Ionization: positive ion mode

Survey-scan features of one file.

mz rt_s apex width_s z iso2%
538.535 1067 8.2e1 3 - -
548.515 1067 7.4e1 5 - -
146.980 1068 1.4e2 8 - -
103.957 1068 1.1e2 6 - -
453.785 1069 5.6e2 2 - -
490.814 1069 4.5e2 2 - -
145.953 1069 4.1e2 3 - -
494.807 1069 4.0e2 2 - -
144.982 1069 3.3e2 15 - -
486.822 1069 1.7e2 4 - -
451.787 1069 1.4e2 3 - -
491.810 1069 1.3e2 2 - -
488.820 1069 1.1e2 3 - -
184.984 1069 4.6e2 3 - -
149.952 1069 4.3e2 2 - -
151.951 1069 2.7e2 2 - -
303.884 1069 2.3e2 5 - -
115.966 1069 1.5e2 3 - -
102.507 1069 1.1e2 2 - -
121.961 1069 7.3e1 2 - -
223.988 1070 1.8e2 4 1 -
186.958 1070 3.3e2 4 - -
270.888 1070 1.3e2 6 - -
408.786 1070 8.5e1 8 - -
126.969 1070 8.1e1 6 - -
128.951 1071 2.6e2 12 - -
241.883 1071 2.3e2 3 1 -
111.981 1071 1.5e2 7 - -
110.017 1071 2.9e2 15 - -
300.897 1072 1.3e2 3 - -
154.986 1072 2.2e2 5 - -
174.954 1073 9.1e1 4 - -
131.932 1074 2.2e2 3 - -
199.980 1074 1.3e2 4 - -
133.929 1074 8.0e1 3 - -
172.962 1074 1.2e2 4 - -
149.956 1074 7.6e1 9 - -
158.959 1075 5.8e2 16 - -
275.888 1075 1.5e2 5 - -
111.977 1075 1.2e2 6 - -
182.982 1075 2.9e2 10 1 -
130.966 1075 2.9e2 21 - -
363.787 1075 7.1e1 3 - -
141.955 1076 7.5e2 34 - -
287.890 1076 1.5e2 5 - -
246.862 1076 1.3e2 14 - -
159.968 1076 1.0e2 25 - -
147.968 1077 1.0e2 15 - -
154.989 1078 2.2e2 12 - -
334.871 1079 1.0e2 11 - -
234.947 1079 1.8e2 9 - -
139.968 1079 1.0e2 2 - -
113.960 1080 6.6e2 27 - -
334.874 1080 9.8e1 5 - -
287.887 1080 7.8e1 4 - -
193.921 1080 1.4e2 16 - -
142.965 1081 9.0e1 11 - -
111.974 1082 1.1e2 11 - -
114.967 1083 9.1e1 15 - -
246.864 1089 9.2e1 3 - -
